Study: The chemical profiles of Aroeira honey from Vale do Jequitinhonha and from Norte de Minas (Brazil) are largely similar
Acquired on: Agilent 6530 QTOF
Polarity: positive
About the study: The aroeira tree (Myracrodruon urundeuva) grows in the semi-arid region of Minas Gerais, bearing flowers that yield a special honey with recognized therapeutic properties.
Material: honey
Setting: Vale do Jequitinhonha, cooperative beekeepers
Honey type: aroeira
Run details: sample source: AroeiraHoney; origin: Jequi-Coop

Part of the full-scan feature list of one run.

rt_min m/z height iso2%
8.68 287.105 2.5e3 -
8.68 310.127 1.6e3 -
8.68 455.154 1.3e3 -
8.68 267.119 1.1e3 -
8.69 162.056 2.0e3 -
8.69 254.093 1.5e3 -
8.69 236.082 1.4e3 -
8.69 431.181 1.3e3 -
8.69 309.124 1.1e3 -
8.70 256.107 1.9e3 -
8.70 293.148 1.5e3 -
8.70 134.892 1.3e3 -
8.71 275.147 4.0e3 -
8.71 126.948 1.1e3 -
8.71 128.143 1.1e3 -
8.72 275.145 4.6e3 -
8.72 158.060 3.0e3 -
8.72 123.099 2.3e3 -
8.72 304.128 1.7e3 -
8.72 138.966 1.1e3 -
8.72 229.068 1.1e3 -
8.73 241.098 1.6e3 -
8.73 522.186 1.1e3 -
8.73 198.078 1.1e3 -
8.73 150.113 1.6e3 -
8.73 159.089 1.1e3 -
8.74 271.108 3.6e3 -
8.74 225.106 1.3e3 -
8.75 211.088 3.3e3 -
8.75 140.959 1.4e3 -
8.75 197.071 1.1e3 -
8.75 319.132 1.1e3 -
8.75 335.105 1.1e3 -
8.77 133.928 1.9e3 -
8.78 263.139 2.1e3 -
8.78 141.001 1.7e3 -
8.78 155.154 3.1e3 -
8.78 246.149 2.3e3 -
8.78 376.100 1.8e3 -
8.78 382.148 1.6e3 -
